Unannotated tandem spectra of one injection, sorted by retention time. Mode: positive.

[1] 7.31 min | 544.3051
> 162.112|100
> 485.233|12
> 163.114|11
> 180.100|9
> 341.188|6
> 383.198|5
> 486.232|5
> 166.084|4
> 463.275|4
> 527.329|4

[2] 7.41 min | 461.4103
> 461.409|100
> 443.402|20
> 444.401|17
> 180.099|15
> 323.271|12
> 426.373|12
> 446.378|12
> 103.123|10
> 384.288|10
> 149.130|10

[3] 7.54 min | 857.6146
> 413.304|100
> 373.273|72
> 431.316|63
> 355.264|39
> 391.284|33
> 327.268|28
> 414.308|26
> 374.278|20
> 432.317|19
> 356.267|14

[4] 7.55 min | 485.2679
> 162.112|100
> 413.304|29
> 426.191|14
> 414.307|11
> 163.116|9
> 324.166|9
> 423.305|6
> 159.116|6
> 431.314|5
> 253.196|4

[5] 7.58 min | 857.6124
> 413.304|100
> 373.272|44
> 431.313|36
> 355.261|28
> 391.284|26
> 337.254|21
> 469.298|21
> 374.279|18
> 414.303|18
> 327.265|14

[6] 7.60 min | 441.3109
> 441.313|100
> 423.297|33
> 424.309|20
> 121.097|20
> 409.169|18
> 175.143|18
> 144.098|16
> 425.306|16
> 119.090|15
> 125.069|15

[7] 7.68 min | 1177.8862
> 357.279|100
> 375.289|27
> 358.282|26
> 376.291|7
> 339.267|7
> 359.284|3
> 243.210|2

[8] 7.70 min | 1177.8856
> 357.279|100
> 358.281|27
> 375.289|23
> 376.292|8
> 339.267|6
> 359.285|4

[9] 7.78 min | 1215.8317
> 821.520|100
> 819.510|61
> 820.510|57
> 822.526|38
> 823.526|31
> 435.249|20
> 825.523|15
> 391.283|12
> 824.539|12
> 827.509|9

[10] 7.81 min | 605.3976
> 401.252|100
> 392.247|67
> 401.754|52
> 355.262|51
> 410.256|49
> 392.747|37
> 309.258|33
> 410.760|26
> 373.274|22
> 447.240|21

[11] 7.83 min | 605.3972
> 401.252|100
> 392.247|86
> 410.257|62
> 401.753|49
> 355.264|43
> 309.256|42
> 392.747|41
> 410.760|32
> 447.239|28
> 373.275|23

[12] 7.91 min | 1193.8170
> 413.265|100
> 414.269|24
> 803.542|11
> 804.541|5
> 415.272|4
> 431.277|4
> 411.252|3
> 805.545|3

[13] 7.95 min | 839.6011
> 373.273|100
> 355.262|98
> 391.284|63
> 309.257|42
> 374.275|24
> 371.258|23
> 356.267|20
> 413.304|20
> 337.252|19
> 395.294|19

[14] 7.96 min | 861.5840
> 471.308|100
> 413.265|73
> 472.310|31
> 414.269|18
> 411.250|11
> 473.314|8
> 469.292|5
> 415.269|5
> 412.252|5
> 355.265|5

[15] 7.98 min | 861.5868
> 471.308|100
> 413.267|59
> 472.311|33
> 414.269|14
> 373.272|13
> 411.251|10
> 473.315|8
> 391.281|7
> 374.277|6
> 469.289|5

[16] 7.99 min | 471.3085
> 471.307|100
> 107.083|13
> 413.261|12
> 177.168|10
> 177.121|8
> 147.115|8
> 445.217|8
> 157.103|8
> 189.169|7
> 159.083|7

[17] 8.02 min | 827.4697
> 437.193|100
> 438.195|26
> 355.262|15
> 373.273|6
> 439.203|6
> 356.264|4
> 337.247|4
> 373.336|2
> 309.257|2
> 401.339|2

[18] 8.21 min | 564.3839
> 269.190|100
> 564.389|77
> 251.176|63
> 287.202|39
> 375.312|36
> 270.193|32
> 241.198|28
> 163.148|27
> 383.221|27
> 428.313|26

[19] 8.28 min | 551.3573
> 180.101|100
> 136.110|53
> 259.180|43
> 303.168|18
> 181.103|16
> 299.178|15
> 260.184|14
> 426.271|13
> 357.269|13
> 164.068|10

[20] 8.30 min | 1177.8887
> 357.283|100
> 358.284|75
> 375.290|55
> 785.597|28
> 786.598|21
> 339.269|15
> 376.293|12
> 359.285|8
> 767.582|6
> 393.300|5

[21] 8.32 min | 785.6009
> 357.285|100
> 358.285|96
> 339.269|34
> 375.290|13
> 359.286|13
> 215.179|11
> 195.138|11
> 321.258|11
> 340.272|9
> 221.154|8

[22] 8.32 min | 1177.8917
> 357.285|100
> 358.285|91
> 375.292|78
> 785.597|34
> 339.269|30
> 786.600|30
> 376.293|22
> 359.286|14
> 767.584|11
> 393.301|9

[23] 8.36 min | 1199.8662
> 415.283|100
> 416.286|26
> 807.574|13
> 433.293|11
> 808.578|8
> 417.287|4
> 434.296|3
> 809.577|2

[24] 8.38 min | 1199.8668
> 415.283|100
> 416.286|25
> 807.575|12
> 433.292|11
> 808.578|8
> 413.265|7
> 417.287|4
> 434.296|3
> 809.578|2

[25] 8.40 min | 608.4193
> 357.278|100
> 449.257|39
> 431.247|32
> 358.283|30
> 447.241|14
> 467.264|14
> 450.261|14
> 429.231|10
> 413.233|9
> 135.116|7

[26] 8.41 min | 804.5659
> 415.282|100
> 413.266|54
> 357.279|33
> 416.285|16
> 414.270|14
> 433.292|12
> 358.282|9
> 608.421|5
> 434.295|3
> 449.255|3

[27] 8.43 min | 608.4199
> 357.278|100
> 449.256|48
> 431.246|35
> 358.281|33
> 467.267|19
> 447.240|17
> 432.246|14
> 339.267|13
> 161.134|11
> 450.262|11

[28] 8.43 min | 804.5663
> 415.282|100
> 413.266|47
> 357.278|27
> 416.286|19
> 433.291|14
> 414.270|10
> 358.282|7
> 608.921|5
> 608.423|4
> 412.278|2

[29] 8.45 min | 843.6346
> 397.310|100
> 415.320|66
> 398.312|29
> 416.323|22
> 357.279|14
> 448.251|8
> 399.317|6
> 449.255|5
> 311.260|5
> 358.283|4

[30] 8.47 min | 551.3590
> 180.102|100
> 136.111|31
> 259.179|22
> 181.104|17
> 426.275|11
> 305.183|9
> 124.075|6
> 301.189|6
> 126.093|6
> 137.114|5

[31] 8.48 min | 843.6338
> 397.310|100
> 415.320|50
> 398.312|29
> 416.323|16
> 357.279|15
> 399.315|4
> 448.254|4
> 358.283|4
> 395.294|4
> 413.304|3

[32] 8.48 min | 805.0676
> 415.282|100
> 416.285|19
> 357.278|19
> 413.265|14
> 433.292|10
> 358.282|5
> 414.269|4
> 608.425|4
> 608.920|3
> 449.256|3

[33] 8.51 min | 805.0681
> 415.282|100
> 357.278|21
> 416.285|19
> 433.293|13
> 413.267|13
> 414.269|6
> 358.281|6
> 608.921|4
> 608.419|3
> 434.296|3

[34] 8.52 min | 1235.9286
> 415.320|100
> 397.309|50
> 416.324|36
> 357.278|25
> 398.313|20
> 843.634|9
> 358.281|7
> 417.328|6
> 433.331|6
> 844.642|5

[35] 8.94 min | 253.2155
> 253.214|100
> 225.189|21
> 95.087|20
> 167.091|14
> 99.987|13
> 159.117|12
> 98.995|12
> 185.139|11
> 236.203|11
> 156.104|11

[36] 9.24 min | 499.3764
> 499.371|100
> 184.070|35
> 497.365|21
> 166.085|16
> 46.056|13
> 305.147|11
> 415.299|11
> 225.163|11
> 479.327|11
> 173.099|10

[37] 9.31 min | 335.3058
> 335.304|100
> 153.103|64
> 109.077|21
> 291.282|19
> 290.272|12
> 159.115|12
> 266.277|11
> 257.233|10
> 121.079|10
> 232.112|10

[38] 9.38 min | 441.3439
> 441.346|100
> 121.101|9
> 119.088|5
> 163.148|5
> 123.117|4
> 424.330|4
> 95.081|3
> 168.097|3
> 299.269|3
> 161.133|3

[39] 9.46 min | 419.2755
> 419.276|100
> 121.100|29
> 95.085|23
> 149.130|22
> 173.133|21
> 161.133|21
> 135.114|19
> 187.146|19
> 353.309|18
> 229.191|17

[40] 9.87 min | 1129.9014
> 359.296|100
> 360.298|27
> 341.284|14
> 323.273|5
> 342.287|4
> 195.138|3
> 149.132|3
> 361.301|3
> 249.185|3
> 223.169|3

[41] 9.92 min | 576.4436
> 301.140|100
> 149.023|14
> 399.284|13
> 359.293|12
> 302.144|9
> 381.274|5
> 205.085|4
> 209.155|4
> 360.297|3
> 279.156|3

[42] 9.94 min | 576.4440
> 301.140|100
> 399.286|14
> 149.024|12
> 302.143|9
> 359.294|8
> 149.131|5
> 195.138|4
> 135.116|4
> 400.287|4
> 205.086|4

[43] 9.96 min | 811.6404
> 399.326|100
> 400.328|29
> 357.278|24
> 358.280|8
> 215.180|6
> 229.194|6
> 243.209|6
> 401.332|5
> 237.184|5
> 263.202|4

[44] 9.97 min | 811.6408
> 399.325|100
> 400.329|31
> 357.277|16
> 215.179|7
> 243.210|7
> 381.318|5
> 175.148|5
> 401.331|5
> 237.184|5
> 229.195|4

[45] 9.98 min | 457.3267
> 457.325|100
> 137.046|33
> 455.361|29
> 433.252|11
> 415.251|9
> 455.423|8
> 105.064|8
> 159.113|8
> 451.270|7
> 135.118|7

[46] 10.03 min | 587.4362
> 301.151|100
> 180.102|42
> 399.290|27
> 135.116|26
> 303.172|25
> 299.141|20
> 307.223|16
> 291.231|14
> 344.164|13
> 464.212|11

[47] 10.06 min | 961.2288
> 359.293|100
> 399.288|76
> 755.533|40
> 773.533|33
> 177.162|29
> 756.534|28
> 357.277|25
> 360.293|20
> 341.283|19
> 149.131|19

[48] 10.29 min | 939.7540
> 639.487|100
> 640.491|41
> 357.231|40
> 339.220|21
> 375.241|14
> 641.493|11
> 358.234|9
> 340.225|5
> 376.243|2

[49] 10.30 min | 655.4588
> 355.192|100
> 337.181|72
> 356.194|21
> 338.186|11
> 335.169|11
> 353.194|8
> 339.184|8
> 373.203|7
> 655.458|7
> 352.253|6

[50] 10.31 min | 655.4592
> 355.192|100
> 337.182|76
> 356.194|32
> 338.184|23
> 335.170|9
> 352.254|9
> 351.249|8
> 336.184|8
> 353.191|7
> 339.183|7

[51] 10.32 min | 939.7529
> 639.488|100
> 357.231|42
> 640.490|36
> 339.220|19
> 375.240|16
> 641.492|11
> 358.235|9
> 340.222|5
> 376.244|3
> 321.205|2

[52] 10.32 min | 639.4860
> 339.218|100
> 357.230|99
> 337.272|65
> 323.254|45
> 375.241|42
> 639.487|26
> 358.232|22
> 340.223|22
> 321.211|18
> 376.246|13

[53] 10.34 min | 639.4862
> 339.220|100
> 357.231|84
> 639.483|37
> 375.241|37
> 337.269|29
> 340.224|20
> 321.210|20
> 358.233|18
> 323.253|17
> 322.212|10

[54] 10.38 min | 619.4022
> 323.255|100
> 619.402|44
> 540.005|20
> 321.238|12
> 558.015|11
> 477.990|6
> 455.982|5
> 319.226|5
> 415.972|4
> 475.992|4

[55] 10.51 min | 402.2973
> 402.296|100
> 373.217|11
> 154.091|11
> 163.152|10
> 105.070|10
> 173.130|9
> 150.142|9
> 215.181|8
> 370.305|8
> 162.136|8

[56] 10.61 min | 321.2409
> 321.238|100
> 123.118|19
> 305.251|14
> 109.097|12
> 147.118|12
> 105.069|12
> 204.084|10
> 287.233|9
> 141.064|9
> 213.176|9

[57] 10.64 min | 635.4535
> 355.214|100
> 321.237|90
> 635.457|43
> 337.205|32
> 373.227|26
> 356.219|20
> 322.244|15
> 335.257|9
> 374.229|9
> 335.126|9

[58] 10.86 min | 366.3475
> 296.332|100
> 366.348|74
> 297.332|22
> 282.311|15
> 338.348|10
> 298.337|7
> 181.039|5
> 327.235|5
> 111.121|4
> 139.128|4

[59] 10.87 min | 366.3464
> 296.331|100
> 366.347|73
> 297.333|22
> 338.355|9
> 282.313|8
> 327.233|6
> 283.305|5
> 309.160|4
> 309.884|4
> 133.101|4

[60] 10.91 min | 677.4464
> 677.441|100
> 361.264|24
> 377.266|22
> 362.278|17
> 321.237|15
> 201.125|12
> 361.312|9
> 337.238|8
> 355.221|8
> 397.191|8

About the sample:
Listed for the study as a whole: Homo sapiens, Rattus norvegicus
Instrument: maXis
Preparation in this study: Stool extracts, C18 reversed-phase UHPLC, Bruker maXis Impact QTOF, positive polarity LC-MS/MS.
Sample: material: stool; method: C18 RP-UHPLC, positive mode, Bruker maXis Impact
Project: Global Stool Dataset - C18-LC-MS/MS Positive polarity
